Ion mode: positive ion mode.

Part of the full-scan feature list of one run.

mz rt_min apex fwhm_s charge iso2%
527.523 16.13 7.4e1 6 - -
457.341 16.13 6.0e1 11 - -
243.886 16.13 5.8e1 2 - -
472.474 16.13 3.4e1 5 - -
667.673 16.13 3.3e1 7 - -
477.397 16.14 9.7e1 4 - -
487.365 16.14 9.7e1 6 - -
671.584 16.14 6.2e1 3 - -
352.301 16.14 5.2e1 8 - -
741.425 16.14 3.6e1 4 - -
529.414 16.15 1.4e2 24 - -
660.621 16.15 1.2e2 26 - -
664.637 16.15 1.1e2 8 - -
491.425 16.15 9.3e1 3 - -
475.387 16.15 8.8e1 8 - -
678.669 16.15 7.3e1 3 - -
661.468 16.15 4.8e1 7 - -
724.629 16.15 4.6e1 6 - -
382.328 16.15 4.2e1 11 - -
658.491 16.16 1.3e2 2 - -
507.452 16.16 1.2e2 57 - -
547.485 16.16 1.2e2 8 - -
481.437 16.16 1.1e2 11 - -
477.404 16.16 9.7e1 7 - -
676.638 16.16 9.7e1 8 - -
497.468 16.16 9.5e1 11 - -
448.374 16.16 8.7e1 5 - -
597.589 16.16 7.9e1 5 - -
462.388 16.16 7.2e1 15 - -
677.632 16.16 5.9e1 4 - -
718.681 16.16 5.8e1 15 - -
243.883 16.16 5.6e1 5 - -
378.301 16.16 4.2e1 5 - -
589.532 16.17 1.2e2 3 - -
357.257 16.17 1.0e2 12 - -
676.647 16.17 9.7e1 8 - -
517.429 16.17 9.7e1 10 - -
465.326 16.17 9.2e1 6 - -
391.289 16.17 9.0e1 5 - -
473.353 16.17 8.9e1 4 - -
684.604 16.17 8.7e1 6 - -
686.632 16.17 7.2e1 10 - -
627.536 16.17 7.1e1 10 - -
291.251 16.17 6.1e1 44 - -
354.282 16.17 5.7e1 4 - -
663.447 16.17 5.6e1 9 - -
673.610 16.17 5.5e1 5 - -
716.679 16.17 5.0e1 4 - -
760.564 16.17 4.3e1 5 - -
536.150 16.17 3.4e1 5 - -
617.560 16.18 1.0e2 6 - -
637.611 16.18 9.1e1 5 - -
380.318 16.18 9.0e1 52 - -
597.489 16.18 7.5e1 3 - -
377.294 16.18 7.3e1 15 - -
486.488 16.18 4.7e1 10 - -
716.517 16.18 4.6e1 5 - -
381.317 16.18 4.3e1 14 - -
405.317 16.18 3.5e1 8 - -
195.124 16.18 3.4e1 14 - -
430.314 16.18 3.4e1 4 - -
105.957 16.18 3.2e1 4 - -
596.589 16.19 1.4e2 23 - -
685.506 16.19 1.4e2 14 - -
605.554 16.19 1.4e2 8 - -
575.409 16.19 8.1e1 4 - -
338.333 16.19 6.8e1 7 - -
704.684 16.19 6.2e1 4 - -
319.295 16.19 5.9e1 5 - -
355.288 16.19 5.5e1 7 - -
555.440 16.19 5.5e1 3 - -
500.499 16.19 5.3e1 4 - -
368.305 16.19 5.1e1 3 - -
385.285 16.19 4.9e1 9 - -
407.322 16.19 4.8e1 5 - -
141.985 16.19 4.6e1 11 - -
691.667 16.19 4.2e1 11 - -
466.324 16.19 3.5e1 4 - -
693.566 16.19 3.5e1 5 - -
511.482 16.19 1.3e2 21 - -
505.431 16.19 1.2e2 14 - -
423.349 16.19 1.1e2 11 - -
465.397 16.19 1.1e2 4 - -
688.646 16.19 8.1e1 7 - -
415.292 16.19 7.2e1 12 - -
425.370 16.19 7.2e1 4 - -
661.626 16.19 5.9e1 5 - -
570.584 16.19 5.5e1 15 - -
595.469 16.19 4.9e1 5 - -
678.236 16.19 4.2e1 7 - -
542.429 16.20 1.4e2 9 - -
642.562 16.20 1.3e2 9 1 -
495.452 16.20 1.3e2 17 - -
366.311 16.20 1.0e2 36 - -
585.484 16.20 9.1e1 13 - -
488.398 16.20 9.1e1 7 - -
672.615 16.20 8.5e1 3 - -
502.418 16.20 8.0e1 12 - -
411.351 16.20 7.9e1 14 - -
394.332 16.20 6.4e1 11 - -
365.281 16.20 5.9e1 19 - -
754.663 16.20 4.0e1 4 - -
610.168 16.20 4.0e1 9 - -
581.559 16.21 1.4e2 15 - -
509.472 16.21 1.3e2 3 - -
619.566 16.21 1.3e2 6 - -
447.353 16.21 1.0e2 29 - -
555.554 16.21 9.6e1 21 - -
391.283 16.21 9.3e1 6 - -
690.663 16.21 8.2e1 5 - -
408.351 16.21 6.8e1 15 - -
471.354 16.21 6.7e1 9 - -
541.417 16.21 6.5e1 3 - -
371.270 16.21 5.5e1 7 - -
434.367 16.21 5.4e1 6 - -
431.318 16.21 3.6e1 5 - -
476.404 16.22 9.1e1 14 - -
435.359 16.22 8.0e1 3 - -
641.544 16.22 7.4e1 8 - -
673.620 16.22 6.7e1 3 - -
217.105 16.22 5.8e1 6 - -
243.885 16.22 4.5e1 7 - -
689.499 16.22 3.8e1 6 - -
571.457 16.23 1.3e2 9 - -
561.491 16.23 1.3e2 9 - -
487.370 16.23 1.1e2 22 - -
609.588 16.23 9.8e1 11 - -
505.440 16.23 9.3e1 6 - -
461.373 16.23 8.9e1 7 - -
661.619 16.23 7.5e1 7 - -
568.445 16.23 6.6e1 9 - -
182.966 16.23 6.6e1 14 - -
433.340 16.23 6.3e1 10 - -
583.476 16.23 6.2e1 12 - -
669.565 16.23 5.7e1 5 - -
313.232 16.23 5.6e1 8 - -
412.378 16.23 5.0e1 6 - -
471.461 16.23 3.5e1 5 - -
658.606 16.24 1.1e2 19 - -
629.542 16.24 9.9e1 8 - -
477.399 16.24 9.4e1 5 - -
688.654 16.24 7.8e1 6 - -
625.512 16.24 7.5e1 5 - -
439.385 16.24 7.5e1 7 - -
514.411 16.24 7.2e1 4 - -
422.361 16.24 7.2e1 7 - -
402.281 16.24 5.0e1 10 - -
500.508 16.24 4.6e1 6 - -
694.699 16.24 4.3e1 3 - -
472.361 16.24 4.2e1 6 - -
705.681 16.24 4.2e1 5 - -
644.587 16.24 1.4e2 18 - -
478.421 16.24 1.2e2 36 - -
666.647 16.24 8.3e1 6 - -
623.612 16.24 7.9e1 13 - -
692.665 16.24 6.8e1 7 - -
327.252 16.24 3.3e1 3 - -
658.497 16.25 1.3e2 7 - -
656.556 16.25 1.3e2 5 - -
357.256 16.25 1.1e2 12 - -
631.576 16.25 9.9e1 3 - -
541.538 16.25 9.5e1 10 - -
672.619 16.25 8.9e1 11 - -
726.619 16.25 6.9e1 4 - -
499.496 16.25 5.6e1 10 - -
723.456 16.25 3.6e1 4 - -
379.298 16.26 1.1e2 8 - -
479.413 16.26 1.1e2 16 - -
670.601 16.26 1.0e2 7 - -
493.435 16.26 1.0e2 10 - -
635.601 16.26 1.0e2 9 - -
684.587 16.26 1.0e2 5 - -
668.591 16.26 9.3e1 4 - -
503.416 16.26 9.0e1 15 - -
336.311 16.26 8.8e1 3 - -
473.360 16.26 8.3e1 8 - -
655.547 16.26 6.9e1 4 - -
692.677 16.26 6.4e1 11 - -
633.142 16.26 6.4e1 3 - -
367.305 16.26 6.3e1 2 - -
514.522 16.26 4.9e1 5 - -
458.357 16.26 3.3e1 4 - -
561.498 16.27 1.3e2 11 - -
335.274 16.27 1.2e2 59 - -
559.472 16.27 1.2e2 11 - -
453.400 16.27 9.4e1 4 - -
463.386 16.27 9.4e1 3 - -
437.363 16.27 9.2e1 3 - -
475.375 16.27 8.8e1 4 - -
654.566 16.27 8.4e1 11 - -
426.384 16.27 6.7e1 12 - -
371.094 16.27 6.6e1 4 - -
394.338 16.27 6.3e1 4 - -
672.497 16.27 4.6e1 7 - -
687.628 16.27 4.1e1 3 - -
795.505 16.27 4.0e1 5 - -
509.467 16.28 1.2e2 16 - -
642.195 16.28 1.0e2 4 - -
527.419 16.28 9.7e1 15 - -
501.395 16.28 8.1e1 13 - -
698.425 16.28 6.4e1 4 - -
703.527 16.28 6.1e1 5 - -
457.343 16.28 5.6e1 6 - -
598.508 16.29 1.3e2 9 - -
557.445 16.29 1.0e2 8 - -
423.350 16.29 1.0e2 18 - -
464.409 16.29 9.5e1 10 - -
664.651 16.29 9.4e1 3 - -
638.639 16.29 8.9e1 7 - -
499.390 16.29 8.7e1 6 - -
616.446 16.29 7.8e1 9 - -
651.636 16.29 6.4e1 6 - -
102.083 16.29 5.7e1 4 - -
434.356 16.29 5.5e1 12 - -
359.235 16.29 3.4e1 5 - -
603.539 16.30 1.2e2 3 - -
589.536 16.30 1.0e2 4 - -
495.448 16.30 9.8e1 7 - -
515.408 16.30 7.0e1 4 - -
747.557 16.30 6.0e1 8 - -
639.652 16.30 4.7e1 10 - -
352.299 16.30 4.2e1 4 - -
282.272 16.30 3.5e1 4 - -
410.345 16.30 1.4e2 12 - -
498.388 16.30 1.4e2 61 - -
627.540 16.30 7.7e1 4 - -
663.202 16.30 7.3e1 2 - -
415.297 16.30 6.1e1 7 - -
704.518 16.30 4.7e1 7 - -
623.269 16.31 1.3e2 4 - -
468.375 16.31 1.1e2 9 - -
638.259 16.31 8.3e1 4 - -
527.525 16.31 6.3e1 8 - -
569.461 16.31 6.2e1 6 - -
103.957 16.31 5.5e1 41 - -
694.271 16.31 5.0e1 3 - -
705.250 16.31 5.0e1 4 - -
182.962 16.31 4.7e1 5 - -
409.352 16.31 4.5e1 7 - -
596.587 16.32 1.4e2 6 - -
622.262 16.32 1.2e2 3 - -
621.259 16.32 1.0e2 5 - -
673.268 16.32 9.7e1 4 - -
676.654 16.32 8.9e1 10 - -
607.856 16.32 7.6e1 3 - -
647.605 16.32 7.3e1 3 - -
654.252 16.32 6.7e1 6 - -
674.262 16.32 4.6e1 2 - -
689.257 16.33 7.0e1 4 - -
678.257 16.33 5.0e1 6 - -
772.585 16.33 4.1e1 6 - -
243.881 16.33 3.3e1 6 - -
671.252 16.34 1.2e2 5 - -
539.523 16.34 1.0e2 5 - -
674.639 16.34 9.2e1 5 - -
527.423 16.34 8.6e1 3 - -
934.681 16.34 4.8e1 4 - -
472.360 16.34 4.3e1 10 - -
365.279 16.34 3.9e1 4 - -
591.544 16.35 1.3e2 7 - -
920.658 16.35 1.1e2 9 - -
543.433 16.35 9.3e1 8 - -
559.481 16.35 8.6e1 4 - -
583.581 16.35 8.1e1 5 - -
500.401 16.35 6.1e1 4 - -
964.675 16.35 5.5e1 6 - -
624.273 16.35 5.3e1 4 - -
665.646 16.35 4.8e1 7 - -
525.397 16.35 4.4e1 4 - -
609.590 16.35 1.2e2 13 - -
481.431 16.35 8.5e1 3 - -
661.613 16.35 7.1e1 3 - -
921.673 16.35 6.8e1 7 - -
878.639 16.35 4.8e1 4 - -
486.484 16.35 3.7e1 7 - -
595.584 16.36 1.1e2 4 - -
613.510 16.36 9.1e1 4 - -
688.654 16.36 8.2e1 8 - -
925.612 16.36 8.1e1 6 - -
596.480 16.36 6.5e1 5 - -
625.632 16.36 4.8e1 17 - -
584.493 16.37 1.3e2 5 - -
621.584 16.37 1.2e2 8 - -
601.507 16.37 1.2e2 6 - -
531.440 16.37 1.1e2 5 - -
645.587 16.37 1.0e2 5 - -
657.552 16.37 8.9e1 4 - -
688.640 16.37 8.5e1 7 - -
649.627 16.37 6.6e1 8 - -
696.606 16.37 6.6e1 6 - -
486.380 16.37 6.2e1 8 - -
617.449 16.37 6.0e1 7 - -
644.467 16.37 5.7e1 5 - -
469.347 16.37 5.7e1 4 - -
371.278 16.37 4.8e1 4 - -
378.312 16.37 4.3e1 8 - -
747.544 16.37 4.1e1 7 - -
503.339 16.37 4.0e1 4 - -
406.334 16.37 3.3e1 4 - -
529.411 16.38 1.4e2 11 - -
612.515 16.38 1.3e2 11 - -
425.365 16.38 8.9e1 11 - -
643.540 16.38 8.7e1 8 - -
527.520 16.38 5.9e1 3 - -
710.615 16.38 5.6e1 6 - -
713.614 16.38 5.1e1 4 - -
382.327 16.38 3.8e1 4 - -
102.074 16.38 3.7e1 5 - -
539.515 16.39 1.2e2 13 - -
498.487 16.39 1.1e2 8 - -
463.383 16.39 9.1e1 6 - -
473.359 16.39 8.9e1 8 - -
366.311 16.39 8.8e1 6 - -
448.368 16.39 6.6e1 7 - -
354.281 16.39 6.5e1 10 - -
514.416 16.39 6.3e1 25 - -
751.507 16.39 4.3e1 4 - -
610.608 16.40 1.3e2 4 - -
603.542 16.40 1.1e2 6 - -
498.494 16.40 9.7e1 4 - -
495.457 16.40 9.6e1 5 - -
453.393 16.40 8.7e1 11 - -
541.436 16.40 6.9e1 5 - -
456.431 16.40 5.5e1 4 - -
621.408 16.40 4.0e1 5 - -
688.487 16.40 3.7e1 8 - -
642.556 16.41 1.3e2 7 - -
881.588 16.41 1.1e2 8 1 -
477.402 16.41 8.8e1 9 - -
660.488 16.41 7.1e1 3 - -
419.341 16.41 6.0e1 4 - -
355.287 16.41 5.8e1 10 - -
427.386 16.41 5.3e1 6 - -
718.694 16.41 5.0e1 4 - -
528.537 16.41 4.5e1 10 - -
589.523 16.41 1.1e2 8 - -
391.287 16.41 1.1e2 12 - -
674.625 16.41 9.6e1 8 - -
663.619 16.41 7.7e1 10 - -
462.388 16.41 7.6e1 8 - -
704.674 16.41 7.5e1 8 - -
726.618 16.41 6.8e1 4 - -
740.637 16.41 6.0e1 5 - -
313.232 16.41 6.0e1 9 - -
217.106 16.41 5.5e1 7 - -
539.409 16.41 5.4e1 6 - -
420.348 16.41 3.8e1 10 - -
395.327 16.41 3.8e1 6 - -
573.462 16.42 1.4e2 4 - -
607.573 16.42 1.4e2 4 - -
571.463 16.42 1.1e2 6 - -
465.396 16.42 9.6e1 5 - -
601.528 16.42 8.9e1 4 - -
367.303 16.42 7.3e1 13 - -
429.305 16.42 6.9e1 9 - -
371.271 16.42 6.0e1 5 - -
663.448 16.42 6.0e1 10 - -
846.621 16.42 5.7e1 7 - -
581.568 16.43 1.3e2 5 - -
521.460 16.43 1.2e2 5 - -
357.256 16.43 1.2e2 9 - -
452.401 16.43 1.1e2 3 - -
533.462 16.43 1.1e2 12 - -
637.619 16.43 9.6e1 21 - -
459.342 16.43 9.3e1 11 - -
146.982 16.43 9.2e1 88 - -
488.396 16.43 8.6e1 10 - -
475.385 16.43 8.3e1 12 - -
421.346 16.43 8.2e1 18 - -
501.392 16.43 7.8e1 8 - -
394.332 16.43 7.3e1 13 - -
641.537 16.43 7.1e1 5 - -
471.352 16.43 6.3e1 8 - -
291.249 16.43 6.3e1 18 - -
611.619 16.43 5.3e1 3 - -
368.306 16.43 5.1e1 8 - -
563.503 16.44 1.4e2 3 - -
449.369 16.44 9.3e1 4 - -
436.371 16.44 8.3e1 26 - -
690.655 16.44 8.2e1 11 - -
795.557 16.44 6.8e1 4 - -
853.549 16.44 5.4e1 5 - -
662.623 16.45 1.3e2 13 - -
605.564 16.45 1.2e2 2 - -
544.459 16.45 1.2e2 4 - -
519.450 16.45 1.1e2 28 - -
461.369 16.45 9.5e1 45 - -
672.511 16.45 6.1e1 4 - -
675.635 16.45 5.8e1 4 - -
716.682 16.45 5.6e1 6 - -
352.294 16.45 5.0e1 7 - -
920.674 16.45 4.7e1 3 - -
527.527 16.45 4.3e1 3 - -
591.539 16.46 1.4e2 8 - -
523.481 16.46 1.4e2 24 - -
626.548 16.46 1.1e2 3 - -
535.485 16.46 1.1e2 3 - -
505.433 16.46 1.1e2 12 - -
543.427 16.46 1.0e2 5 - -
464.403 16.46 9.3e1 11 - -
